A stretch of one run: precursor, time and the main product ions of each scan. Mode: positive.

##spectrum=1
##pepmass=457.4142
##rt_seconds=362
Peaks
116.070 | 0.91; 125.054 | 0.13; 135.115 | 0.22
140.040 | 0.13; 143.106 | 0.16; 158.080 | 0.86
159.088 | 0.13; 170.122 | 0.18; 225.125 | 0.12
273.067 | 0.13; 282.278 | 0.17; 284.054 | 0.15
352.357 | 0.11; 380.319 | 0.45; 381.321 | 0.13
398.325 | 1.00; 399.333 | 0.42; 416.211 | 0.12

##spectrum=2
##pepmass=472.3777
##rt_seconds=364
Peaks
98.980 | 0.29; 129.078 | 0.30; 168.932 | 0.23
173.079 | 0.24; 200.947 | 0.22; 215.105 | 0.24
219.214 | 0.24; 236.149 | 1.00; 237.134 | 0.30
237.217 | 0.24; 245.154 | 0.26; 252.911 | 0.22
289.155 | 0.29; 300.924 | 0.24; 305.144 | 0.25
425.162 | 0.23; 454.359 | 0.49; 455.357 | 0.26

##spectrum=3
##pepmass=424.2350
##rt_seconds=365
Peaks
90.979 | 0.43; 140.143 | 0.37; 167.036 | 0.31
185.047 | 0.33; 193.078 | 0.32; 197.079 | 0.33
221.009 | 0.31; 257.183 | 0.30; 271.283 | 0.31
295.973 | 0.34; 320.286 | 0.45; 321.170 | 0.37
336.256 | 0.41; 357.703 | 0.40; 388.238 | 1.00
389.249 | 0.52; 421.297 | 0.31; 422.228 | 0.30

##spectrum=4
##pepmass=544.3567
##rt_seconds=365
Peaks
104.107 | 0.34; 105.107 | 0.05; 142.938 | 0.11
143.101 | 0.06; 163.009 | 0.06; 164.928 | 0.05
184.070 | 1.00; 244.895 | 0.06; 247.039 | 0.05
258.107 | 0.11; 263.160 | 0.05; 287.121 | 0.05
307.151 | 0.05; 399.176 | 0.07; 450.191 | 0.06
457.266 | 0.06; 504.294 | 0.05; 526.315 | 0.06

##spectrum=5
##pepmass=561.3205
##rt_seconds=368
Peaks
150.980 | 0.89; 243.173 | 0.89; 257.113 | 0.74
289.157 | 0.91; 310.855 | 0.89; 361.021 | 1.00
377.654 | 0.93; 399.946 | 0.90; 420.763 | 0.74
449.821 | 0.79; 451.156 | 0.76; 451.287 | 0.96
453.200 | 0.89; 467.220 | 0.77; 488.573 | 0.97
500.277 | 0.81; 558.323 | 0.77; 558.394 | 0.84

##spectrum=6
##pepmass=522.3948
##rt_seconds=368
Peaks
104.107 | 0.85; 105.113 | 0.81; 144.063 | 0.92
144.101 | 0.66; 145.044 | 0.71; 146.980 | 0.84
156.964 | 0.65; 237.150 | 0.75; 244.961 | 0.64
252.184 | 0.67; 285.135 | 0.65; 332.941 | 0.66
337.152 | 1.00; 395.484 | 0.79; 418.272 | 0.66
423.130 | 0.64; 454.224 | 0.91; 460.154 | 0.91

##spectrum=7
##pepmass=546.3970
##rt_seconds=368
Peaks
104.107 | 0.43; 128.009 | 0.34; 143.085 | 0.39
156.100 | 0.39; 174.101 | 0.45; 184.072 | 1.00
185.075 | 0.39; 233.088 | 0.52; 289.260 | 0.33
304.912 | 0.39; 374.227 | 0.39; 393.196 | 0.47
404.304 | 0.34; 415.233 | 0.36; 486.325 | 0.54
500.202 | 0.36; 518.296 | 0.33; 544.862 | 0.34

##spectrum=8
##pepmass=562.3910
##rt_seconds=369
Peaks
104.107 | 1.00; 107.077 | 0.17; 127.038 | 0.18
132.103 | 0.65; 163.073 | 0.21; 171.086 | 0.22
217.115 | 0.21; 229.155 | 0.17; 289.151 | 0.29
290.154 | 0.26; 295.158 | 0.30; 360.862 | 0.28
435.268 | 0.18; 457.259 | 0.20; 498.187 | 0.17
501.287 | 0.23; 502.283 | 0.18; 539.278 | 0.18

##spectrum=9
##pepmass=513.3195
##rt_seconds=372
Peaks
133.109 | 0.84; 142.087 | 0.84; 161.036 | 1.00
175.113 | 0.96; 207.047 | 0.80; 226.955 | 0.78
262.915 | 0.84; 312.675 | 0.80; 313.191 | 0.84
314.082 | 0.87; 333.075 | 0.80; 378.652 | 0.77
383.189 | 0.78; 386.183 | 0.77; 388.321 | 0.84
391.690 | 0.78; 452.895 | 0.91; 467.276 | 0.86

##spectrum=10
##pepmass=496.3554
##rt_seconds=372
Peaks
104.108 | 0.27; 105.111 | 0.05; 109.100 | 0.04
124.999 | 0.13; 169.984 | 0.04; 184.072 | 1.00
203.972 | 0.04; 232.104 | 0.04; 236.147 | 0.04
249.071 | 0.04; 258.109 | 0.09; 285.115 | 0.04
297.197 | 0.04; 343.180 | 0.05; 364.869 | 0.04
478.276 | 0.04; 478.331 | 0.09; 494.387 | 0.04

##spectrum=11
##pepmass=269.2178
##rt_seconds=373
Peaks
97.993 | 0.14; 98.983 | 1.00; 100.990 | 0.13
104.105 | 0.13; 107.085 | 0.20; 123.116 | 0.12
125.097 | 0.12; 129.067 | 0.13; 136.927 | 0.14
141.124 | 0.48; 142.129 | 0.25; 145.106 | 0.12
155.103 | 0.74; 166.964 | 0.12; 167.155 | 0.14
189.172 | 0.14; 229.070 | 0.13; 263.189 | 0.13

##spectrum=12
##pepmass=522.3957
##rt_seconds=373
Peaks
133.096 | 0.29; 144.100 | 0.30; 179.139 | 0.27
184.073 | 1.00; 212.948 | 0.26; 214.957 | 0.26
221.066 | 0.26; 221.155 | 0.28; 236.149 | 0.43
251.123 | 0.28; 263.997 | 0.26; 265.069 | 0.27
417.298 | 0.29; 451.282 | 0.28; 463.275 | 0.27
463.339 | 0.26; 477.041 | 0.27; 504.363 | 0.59

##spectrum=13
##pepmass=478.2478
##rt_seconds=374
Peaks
107.966 | 0.75; 123.121 | 0.77; 132.988 | 0.97
139.074 | 0.74; 211.116 | 0.93; 255.052 | 0.78
260.979 | 0.99; 272.091 | 0.88; 288.918 | 0.90
293.156 | 1.00; 339.296 | 0.94; 343.182 | 0.96
350.145 | 0.84; 361.145 | 0.96; 405.182 | 0.97
417.284 | 0.81; 461.294 | 0.96; 475.325 | 0.77

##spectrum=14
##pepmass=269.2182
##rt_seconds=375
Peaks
91.059 | 0.13; 95.085 | 0.14; 97.064 | 0.20
98.985 | 1.00; 100.976 | 0.14; 107.083 | 0.09
118.935 | 0.16; 129.020 | 0.15; 135.119 | 0.14
155.108 | 0.15; 160.948 | 0.13; 171.039 | 0.14
186.042 | 0.08; 192.957 | 0.13; 212.150 | 0.10
262.109 | 0.14; 262.896 | 0.14; 266.129 | 0.10

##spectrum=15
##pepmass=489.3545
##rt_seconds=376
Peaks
132.985 | 0.54; 135.119 | 0.57; 141.054 | 0.65
185.012 | 0.62; 197.171 | 0.65; 231.129 | 0.73
239.189 | 0.61; 286.006 | 0.71; 300.911 | 0.57
307.216 | 0.57; 317.728 | 0.80; 320.234 | 0.62
357.154 | 1.00; 367.150 | 0.75; 410.118 | 0.63
470.307 | 0.60; 487.289 | 0.58; 487.334 | 0.68

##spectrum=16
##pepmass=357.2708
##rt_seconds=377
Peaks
107.086 | 0.69; 131.044 | 0.59; 155.087 | 0.57
157.895 | 0.57; 162.137 | 0.56; 175.111 | 0.67
201.075 | 0.49; 201.142 | 0.65; 223.919 | 0.79
227.144 | 0.59; 238.067 | 0.60; 243.009 | 0.85
245.039 | 0.52; 249.140 | 1.00; 264.900 | 0.63
289.145 | 0.55; 337.112 | 0.59; 354.827 | 0.85

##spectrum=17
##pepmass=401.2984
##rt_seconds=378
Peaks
99.977 | 0.68; 117.065 | 1.00; 119.087 | 0.68
123.117 | 0.72; 135.080 | 0.69; 179.070 | 0.96
205.128 | 0.70; 207.225 | 0.82; 214.079 | 0.77
226.191 | 0.70; 242.051 | 0.69; 275.202 | 0.77
279.122 | 0.68; 286.074 | 0.68; 289.145 | 0.73
339.161 | 0.68; 351.166 | 0.86; 361.006 | 0.77

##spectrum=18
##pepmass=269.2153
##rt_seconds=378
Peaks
93.070 | 0.17; 98.984 | 1.00; 113.039 | 0.13
125.056 | 0.11; 126.100 | 0.12; 135.004 | 0.11
135.122 | 0.18; 137.056 | 0.11; 141.080 | 0.13
142.097 | 0.16; 145.099 | 0.14; 151.010 | 0.14
155.077 | 0.12; 191.035 | 0.11; 195.093 | 0.14
197.109 | 0.12; 211.130 | 0.19; 267.195 | 0.36

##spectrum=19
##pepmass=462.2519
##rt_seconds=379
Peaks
107.085 | 0.50; 151.110 | 0.53; 161.112 | 0.48
182.060 | 0.55; 189.164 | 0.59; 190.084 | 0.52
211.145 | 0.52; 221.084 | 0.61; 266.857 | 0.53
267.212 | 0.54; 290.100 | 0.49; 291.189 | 0.46
297.153 | 0.51; 381.309 | 1.00; 459.328 | 0.58
459.384 | 0.59; 460.378 | 0.50; 460.478 | 0.50

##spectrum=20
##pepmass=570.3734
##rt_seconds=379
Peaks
104.108 | 0.32; 105.078 | 0.09; 105.109 | 0.08
107.968 | 0.10; 181.022 | 0.09; 184.072 | 1.00
185.073 | 0.23; 287.098 | 0.08; 289.149 | 0.09
338.124 | 0.09; 387.295 | 0.16; 413.048 | 0.08
416.268 | 0.09; 446.265 | 0.12; 481.284 | 0.17
482.288 | 0.09; 552.334 | 0.17; 555.383 | 0.08

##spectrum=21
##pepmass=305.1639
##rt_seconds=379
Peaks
111.080 | 0.50; 123.024 | 0.54; 145.104 | 0.54
154.025 | 0.54; 158.038 | 0.55; 158.108 | 0.53
159.120 | 0.52; 167.103 | 0.52; 170.044 | 0.48
181.046 | 0.57; 182.091 | 0.97; 182.953 | 0.62
187.110 | 0.72; 201.168 | 0.51; 229.049 | 0.59
243.204 | 1.00; 303.200 | 0.53; 303.232 | 0.64

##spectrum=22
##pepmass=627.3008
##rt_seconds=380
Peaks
107.964 | 0.17; 122.105 | 0.13; 181.121 | 0.13
321.888 | 0.13; 368.902 | 0.14; 386.652 | 0.19
396.113 | 0.13; 399.165 | 0.14; 476.918 | 0.14
502.232 | 0.13; 533.255 | 0.21; 536.257 | 0.23
538.255 | 0.40; 539.260 | 0.79; 540.275 | 0.26
583.226 | 0.14; 609.275 | 1.00; 610.277 | 0.64

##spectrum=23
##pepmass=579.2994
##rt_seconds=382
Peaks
176.976 | 0.05; 194.111 | 0.06; 206.993 | 0.09
224.100 | 0.06; 230.994 | 0.16; 233.084 | 0.06
249.003 | 0.15; 250.003 | 0.06; 323.040 | 0.05
341.051 | 0.09; 349.218 | 0.06; 352.184 | 0.06
353.265 | 1.00; 354.269 | 0.38; 355.270 | 0.05
357.139 | 0.05; 470.322 | 0.05; 577.319 | 0.10

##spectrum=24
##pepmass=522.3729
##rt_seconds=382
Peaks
104.107 | 0.40; 105.109 | 0.08; 139.111 | 0.09
163.142 | 0.09; 184.071 | 1.00; 203.043 | 0.09
224.971 | 0.10; 236.145 | 0.19; 237.149 | 0.09
239.127 | 0.10; 255.071 | 0.14; 258.110 | 0.10
291.128 | 0.09; 321.724 | 0.13; 339.279 | 0.14
381.153 | 0.09; 395.990 | 0.08; 505.339 | 0.08

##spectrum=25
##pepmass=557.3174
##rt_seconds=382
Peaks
95.084 | 0.16; 97.102 | 0.08; 109.019 | 0.08
123.112 | 0.07; 124.116 | 0.08; 139.148 | 0.08
177.049 | 0.08; 220.942 | 0.08; 222.227 | 0.11
239.234 | 0.59; 240.238 | 0.13; 242.115 | 0.08
243.834 | 0.11; 257.247 | 0.08; 275.248 | 0.12
282.894 | 0.08; 313.271 | 1.00; 314.278 | 0.26

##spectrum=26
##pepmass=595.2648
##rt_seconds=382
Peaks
146.979 | 0.45; 147.088 | 0.44; 167.003 | 0.41
185.123 | 0.45; 199.145 | 0.44; 217.097 | 0.46
262.218 | 0.52; 264.964 | 0.93; 282.974 | 1.00
300.989 | 0.89; 329.170 | 0.47; 331.213 | 0.75
415.163 | 0.40; 416.239 | 0.52; 458.259 | 0.40
529.269 | 0.42; 577.237 | 0.42; 580.295 | 0.44

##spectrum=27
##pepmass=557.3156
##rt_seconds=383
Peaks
95.085 | 0.11; 99.125 | 0.10; 109.100 | 0.10
110.105 | 0.09; 123.117 | 0.09; 125.130 | 0.15
137.142 | 0.08; 160.126 | 0.09; 165.167 | 0.09
239.237 | 0.54; 240.240 | 0.22; 241.117 | 0.09
257.242 | 0.08; 313.273 | 1.00; 314.278 | 0.20
419.270 | 0.11; 492.178 | 0.09; 555.297 | 0.12

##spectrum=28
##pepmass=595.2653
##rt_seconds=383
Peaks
186.102 | 0.37; 201.012 | 0.37; 203.021 | 0.37
240.916 | 0.41; 246.972 | 0.54; 263.199 | 0.35
264.965 | 0.50; 274.133 | 0.56; 282.977 | 1.00
300.995 | 0.43; 302.972 | 0.33; 306.896 | 0.35
341.209 | 0.44; 357.016 | 0.35; 395.892 | 0.36
427.148 | 0.39; 547.280 | 0.42; 579.283 | 0.41

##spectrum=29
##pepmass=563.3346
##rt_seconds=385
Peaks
104.106 | 0.90; 134.101 | 0.23; 146.098 | 0.27
177.089 | 0.21; 253.957 | 0.27; 295.194 | 0.31
301.166 | 0.25; 351.212 | 0.21; 386.192 | 0.32
391.250 | 0.24; 404.264 | 0.24; 429.096 | 0.24
434.290 | 0.21; 443.169 | 0.22; 486.284 | 0.23
502.301 | 0.24; 505.026 | 0.27; 563.327 | 1.00

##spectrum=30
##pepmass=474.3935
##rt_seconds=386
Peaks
101.114 | 0.28; 135.003 | 0.19; 145.103 | 0.23
162.112 | 0.21; 173.085 | 0.19; 177.126 | 0.24
191.026 | 0.18; 236.148 | 1.00; 237.156 | 0.24
279.198 | 0.23; 317.164 | 0.18; 327.177 | 0.19
352.129 | 0.17; 369.147 | 0.18; 387.156 | 0.38
405.154 | 0.26; 409.236 | 0.22; 456.359 | 0.28

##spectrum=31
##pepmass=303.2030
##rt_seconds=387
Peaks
94.077 | 0.10; 105.069 | 0.12; 106.076 | 0.11
109.069 | 0.11; 112.992 | 0.16; 115.038 | 0.12
117.071 | 0.10; 122.073 | 0.17; 139.073 | 0.32
140.082 | 0.11; 149.061 | 0.10; 153.088 | 0.18
155.084 | 0.16; 167.068 | 0.48; 181.079 | 0.13
182.093 | 1.00; 183.091 | 0.17; 222.096 | 0.10

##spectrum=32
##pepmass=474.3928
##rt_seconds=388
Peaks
95.085 | 0.12; 107.964 | 0.12; 144.103 | 0.13
146.047 | 0.14; 158.959 | 0.13; 162.117 | 0.15
180.139 | 0.13; 214.915 | 0.12; 236.148 | 1.00
237.148 | 0.12; 258.899 | 0.14; 288.884 | 0.12
306.104 | 0.14; 313.273 | 0.22; 352.147 | 0.12
387.153 | 0.12; 391.177 | 0.14; 456.359 | 0.24

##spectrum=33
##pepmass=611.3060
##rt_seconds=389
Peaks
200.954 | 0.36; 212.205 | 0.36; 236.094 | 0.40
272.094 | 0.35; 290.216 | 0.40; 309.201 | 0.33
325.182 | 0.33; 343.197 | 0.38; 379.241 | 0.39
448.874 | 0.38; 459.225 | 0.39; 485.191 | 0.34
531.625 | 0.37; 538.258 | 0.62; 565.274 | 0.42
567.297 | 1.00; 568.293 | 0.62; 608.394 | 0.53

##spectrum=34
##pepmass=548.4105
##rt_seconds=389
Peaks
104.109 | 0.66; 114.038 | 0.67; 184.072 | 1.00
189.087 | 0.62; 217.057 | 0.71; 236.151 | 0.83
273.100 | 0.53; 276.041 | 0.72; 295.225 | 0.59
349.241 | 0.57; 356.768 | 0.75; 374.235 | 0.55
384.383 | 0.56; 488.186 | 0.63; 488.304 | 0.59
500.180 | 0.71; 545.392 | 0.59; 546.406 | 0.67

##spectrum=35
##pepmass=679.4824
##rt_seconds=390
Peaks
117.089 | 1.00; 200.951 | 0.72; 228.153 | 0.81
230.141 | 0.74; 293.211 | 0.78; 295.167 | 0.78
350.888 | 0.72; 371.223 | 0.71; 372.897 | 0.75
382.232 | 0.71; 415.356 | 0.75; 441.298 | 0.76
459.805 | 0.85; 473.121 | 0.74; 489.383 | 0.81
522.838 | 0.94; 615.170 | 0.72; 653.664 | 0.91

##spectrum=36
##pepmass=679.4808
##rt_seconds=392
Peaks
200.956 | 0.70; 207.065 | 0.55; 216.922 | 0.54
268.946 | 0.58; 280.094 | 0.77; 288.933 | 0.60
347.255 | 0.64; 360.882 | 0.68; 365.113 | 0.62
373.255 | 0.53; 379.134 | 0.53; 392.869 | 0.60
409.938 | 0.59; 412.833 | 0.55; 479.200 | 0.71
546.258 | 0.54; 567.243 | 0.68; 677.372 | 1.00

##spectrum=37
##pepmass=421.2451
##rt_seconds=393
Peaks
141.085 | 0.27; 146.981 | 1.00; 149.026 | 0.12
213.079 | 0.11; 219.091 | 0.10; 221.053 | 0.39
222.061 | 0.12; 224.095 | 0.12; 234.040 | 0.10
247.073 | 0.09; 269.265 | 0.12; 293.896 | 0.10
297.242 | 0.11; 321.145 | 0.88; 354.239 | 0.13
357.163 | 0.10; 377.213 | 0.12; 419.284 | 0.10

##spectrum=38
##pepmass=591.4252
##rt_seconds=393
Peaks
112.034 | 0.71; 123.106 | 0.87; 150.077 | 0.94
158.955 | 0.96; 277.173 | 0.94; 287.122 | 0.71
287.152 | 0.76; 299.157 | 0.71; 305.903 | 0.73
333.206 | 0.84; 344.929 | 0.89; 391.233 | 0.71
406.901 | 1.00; 419.308 | 0.73; 428.861 | 0.81
457.238 | 0.76; 555.229 | 0.73; 588.575 | 0.84

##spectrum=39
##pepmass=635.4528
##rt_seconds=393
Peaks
109.107 | 0.40; 226.949 | 0.72; 249.112 | 0.38
293.204 | 0.39; 301.177 | 0.38; 341.224 | 0.45
364.892 | 0.46; 366.236 | 0.43; 371.212 | 1.00
372.224 | 0.39; 395.180 | 0.53; 437.181 | 0.42
443.229 | 0.38; 448.501 | 0.38; 575.105 | 0.43
595.213 | 0.38; 621.171 | 0.40; 633.350 | 0.40

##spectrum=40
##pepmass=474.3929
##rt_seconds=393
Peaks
112.055 | 0.05; 144.103 | 0.09; 162.112 | 0.05
175.116 | 0.05; 185.912 | 0.05; 202.117 | 0.05
218.141 | 0.08; 227.099 | 0.06; 236.020 | 0.05
236.147 | 1.00; 237.151 | 0.14; 336.119 | 0.06
339.192 | 0.08; 369.308 | 0.06; 441.281 | 0.06
456.368 | 0.32; 457.371 | 0.07; 458.386 | 0.07

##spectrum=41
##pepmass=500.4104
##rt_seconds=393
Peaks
123.123 | 0.71; 135.122 | 1.00; 144.099 | 0.81
158.961 | 0.80; 208.979 | 0.73; 220.097 | 0.91
236.923 | 0.71; 253.124 | 0.75; 267.876 | 0.75
289.989 | 0.75; 315.158 | 0.83; 327.873 | 0.76
340.126 | 0.87; 365.197 | 0.69; 365.227 | 0.79
410.293 | 0.71; 417.284 | 0.77; 486.029 | 0.79

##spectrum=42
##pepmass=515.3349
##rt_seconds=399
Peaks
123.121 | 1.00; 128.950 | 0.63; 158.965 | 0.73
173.073 | 0.62; 176.985 | 0.72; 197.079 | 0.76
274.150 | 0.54; 339.267 | 0.58; 339.293 | 0.67
365.219 | 0.72; 410.268 | 0.72; 446.833 | 0.58
456.310 | 0.76; 457.271 | 0.61; 459.338 | 0.70
471.285 | 0.66; 476.354 | 0.84; 498.378 | 0.65

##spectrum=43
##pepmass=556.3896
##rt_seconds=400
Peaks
138.064 | 0.43; 173.135 | 0.44; 178.125 | 0.39
180.963 | 0.38; 181.081 | 0.51; 195.027 | 0.36
200.955 | 0.74; 260.917 | 0.38; 285.172 | 0.38
380.179 | 0.35; 431.274 | 0.38; 433.185 | 0.41
463.231 | 1.00; 464.216 | 0.42; 479.281 | 0.34
487.237 | 0.35; 553.368 | 0.50; 554.381 | 0.42

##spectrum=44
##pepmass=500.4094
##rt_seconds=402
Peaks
131.074 | 0.07; 148.952 | 0.08; 158.957 | 0.06
162.117 | 0.06; 164.919 | 0.07; 169.023 | 0.06
184.009 | 0.06; 236.147 | 1.00; 237.152 | 0.14
238.153 | 0.07; 365.211 | 0.07; 383.173 | 0.08
390.324 | 0.06; 414.256 | 0.07; 439.101 | 0.08
443.126 | 0.09; 482.385 | 0.13; 483.399 | 0.10

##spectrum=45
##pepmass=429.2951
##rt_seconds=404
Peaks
107.087 | 0.74; 147.119 | 0.60; 166.083 | 0.75
173.075 | 0.56; 211.122 | 0.97; 223.127 | 0.90
225.936 | 0.63; 229.148 | 0.68; 234.149 | 0.64
267.227 | 0.71; 269.157 | 0.85; 288.918 | 0.67
291.186 | 0.57; 308.271 | 0.57; 313.243 | 1.00
315.133 | 0.97; 324.323 | 1.00; 378.172 | 0.71

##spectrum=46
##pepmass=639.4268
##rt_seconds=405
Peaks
150.099 | 0.73; 158.075 | 0.71; 203.139 | 1.00
215.134 | 0.71; 221.139 | 0.69; 241.113 | 0.69
249.156 | 0.70; 255.178 | 0.74; 269.128 | 0.77
313.200 | 0.86; 330.906 | 0.77; 339.223 | 0.75
341.209 | 0.86; 364.230 | 0.73; 371.169 | 0.73
415.257 | 0.74; 549.325 | 0.79; 562.393 | 0.79

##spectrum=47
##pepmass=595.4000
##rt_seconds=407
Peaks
129.990 | 1.00; 174.133 | 0.48; 190.066 | 0.50
265.144 | 0.47; 267.860 | 0.43; 292.928 | 0.49
301.148 | 0.50; 326.142 | 0.43; 331.190 | 0.80
332.186 | 0.80; 339.213 | 0.45; 390.860 | 0.58
392.881 | 0.48; 397.054 | 0.53; 419.181 | 0.64
460.855 | 0.53; 517.378 | 0.41; 530.387 | 0.41

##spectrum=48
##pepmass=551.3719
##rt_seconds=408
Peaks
97.024 | 0.28; 111.111 | 0.30; 184.070 | 0.48
205.117 | 0.26; 235.128 | 0.25; 240.061 | 0.29
241.197 | 0.30; 243.124 | 0.27; 272.147 | 0.36
321.068 | 0.28; 384.913 | 0.29; 412.096 | 0.29
413.111 | 0.25; 429.203 | 0.26; 487.359 | 0.28
532.171 | 0.28; 548.230 | 1.00; 549.221 | 0.75

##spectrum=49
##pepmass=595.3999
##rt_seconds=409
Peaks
123.117 | 0.68; 148.106 | 0.82; 164.921 | 0.71
176.055 | 0.81; 226.952 | 0.75; 256.195 | 0.66
265.121 | 0.69; 290.891 | 0.74; 293.207 | 0.78
305.183 | 0.72; 319.223 | 0.82; 330.860 | 0.66
367.890 | 0.71; 368.253 | 0.74; 394.184 | 1.00
452.222 | 0.81; 459.326 | 0.72; 593.391 | 0.76

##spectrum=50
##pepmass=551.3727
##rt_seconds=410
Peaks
158.964 | 0.60; 168.958 | 0.51; 245.082 | 0.53
245.116 | 0.59; 260.930 | 0.52; 267.120 | 0.55
271.162 | 0.53; 339.179 | 0.60; 339.897 | 0.66
364.052 | 0.84; 366.837 | 0.64; 369.178 | 0.59
374.854 | 0.62; 506.241 | 0.62; 510.999 | 0.61
534.330 | 0.56; 548.203 | 0.62; 549.205 | 1.00

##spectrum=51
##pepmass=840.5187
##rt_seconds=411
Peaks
116.067 | 0.34; 156.100 | 0.63; 213.160 | 0.80
270.210 | 0.44; 271.212 | 0.23; 328.220 | 0.25
356.165 | 0.24; 359.145 | 0.21; 397.307 | 1.00
398.307 | 0.35; 444.197 | 0.65; 445.202 | 0.73
482.357 | 0.40; 483.364 | 0.36; 571.293 | 0.99
598.323 | 0.40; 725.464 | 0.23; 822.476 | 0.27

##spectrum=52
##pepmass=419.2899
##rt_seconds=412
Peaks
100.112 | 0.42; 113.058 | 0.39; 127.029 | 0.32
142.056 | 0.34; 143.066 | 0.34; 155.071 | 0.36
159.005 | 0.34; 172.080 | 0.34; 199.107 | 0.33
200.111 | 0.33; 201.038 | 0.29; 201.123 | 0.36
202.123 | 0.37; 230.114 | 0.29; 277.078 | 0.31
292.146 | 0.32; 293.133 | 1.00; 362.210 | 0.34

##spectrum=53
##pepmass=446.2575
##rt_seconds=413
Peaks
128.950 | 0.86; 145.092 | 0.82; 171.113 | 0.87
172.091 | 0.72; 183.109 | 0.59; 194.087 | 0.64
213.073 | 0.58; 221.022 | 0.66; 232.165 | 0.78
259.147 | 0.66; 261.163 | 1.00; 329.041 | 0.68
329.731 | 0.72; 359.280 | 0.67; 365.231 | 0.72
411.277 | 0.89; 413.225 | 0.92; 443.236 | 0.58

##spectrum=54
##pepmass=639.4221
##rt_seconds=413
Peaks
148.082 | 0.34; 163.109 | 0.37; 172.085 | 0.31
233.009 | 0.33; 304.148 | 0.32; 340.210 | 0.30
393.265 | 0.31; 428.037 | 0.33; 462.925 | 0.31
466.464 | 0.36; 473.185 | 0.32; 485.308 | 1.00
547.337 | 0.47; 548.357 | 0.34; 581.369 | 0.30
621.393 | 0.58; 623.450 | 0.33; 637.424 | 0.32

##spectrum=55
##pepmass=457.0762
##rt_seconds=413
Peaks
142.073 | 0.16; 150.126 | 0.17; 156.038 | 0.18
172.088 | 0.40; 184.915 | 0.22; 189.053 | 1.00
205.017 | 0.16; 251.010 | 0.16; 273.166 | 0.19
283.006 | 0.17; 286.141 | 0.23; 291.002 | 0.19
291.997 | 0.20; 292.997 | 0.25; 344.992 | 0.16
390.293 | 0.17; 399.206 | 0.19; 454.294 | 0.19

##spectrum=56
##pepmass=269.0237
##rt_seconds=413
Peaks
102.045 | 0.18; 126.042 | 0.12; 128.061 | 0.15
129.069 | 0.24; 131.048 | 0.25; 132.060 | 0.26
144.053 | 0.23; 145.063 | 0.18; 147.081 | 0.12
148.051 | 0.18; 153.071 | 0.18; 157.064 | 1.00
158.068 | 0.34; 161.059 | 0.22; 172.085 | 0.32
198.122 | 0.15; 210.952 | 0.14; 221.146 | 0.15

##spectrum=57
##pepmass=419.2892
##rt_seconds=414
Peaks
112.049 | 0.24; 142.059 | 0.29; 155.035 | 0.23
155.067 | 0.28; 204.179 | 0.32; 210.965 | 0.29
229.079 | 0.28; 230.123 | 0.23; 293.137 | 1.00
293.172 | 0.28; 294.134 | 0.41; 307.167 | 0.25
316.211 | 0.25; 319.227 | 0.28; 336.187 | 0.25
362.194 | 0.31; 378.226 | 0.26; 417.702 | 0.25

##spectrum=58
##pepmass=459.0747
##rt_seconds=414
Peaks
109.102 | 0.12; 121.098 | 0.11; 128.065 | 0.13
132.992 | 0.13; 165.085 | 0.12; 178.004 | 0.11
189.050 | 1.00; 190.058 | 0.12; 190.095 | 0.14
193.192 | 0.13; 205.019 | 0.11; 235.137 | 0.12
237.131 | 0.10; 290.998 | 0.44; 302.041 | 0.14
371.287 | 0.13; 419.095 | 0.11; 457.306 | 0.11

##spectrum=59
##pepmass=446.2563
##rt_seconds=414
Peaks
119.085 | 0.80; 133.063 | 0.90; 145.099 | 0.83
157.091 | 0.88; 174.132 | 0.76; 177.128 | 0.95
183.063 | 0.73; 262.073 | 0.83; 289.142 | 0.83
309.215 | 0.88; 314.271 | 0.78; 328.997 | 0.76
329.214 | 0.98; 348.222 | 0.98; 364.884 | 1.00
409.349 | 0.73; 410.986 | 0.83; 443.335 | 0.97

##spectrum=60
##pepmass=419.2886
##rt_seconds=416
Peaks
112.044 | 0.55; 122.105 | 0.48; 152.112 | 0.55
172.063 | 0.56; 172.121 | 0.46; 173.133 | 0.93
179.064 | 0.51; 268.886 | 0.40; 293.136 | 1.00
296.987 | 0.60; 327.076 | 0.54; 344.998 | 0.41
353.190 | 0.53; 353.257 | 0.42; 371.191 | 0.46
381.111 | 0.57; 413.211 | 0.46; 417.316 | 0.56

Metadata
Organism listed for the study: Scleractinia
Mass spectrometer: maXis
Preparation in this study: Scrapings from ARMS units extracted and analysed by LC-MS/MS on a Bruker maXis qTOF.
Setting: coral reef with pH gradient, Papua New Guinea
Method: maXis qTOF LC-MS
Material: ARMS unit scrapings
Title: Papua New Guinea pH gradient ARMS
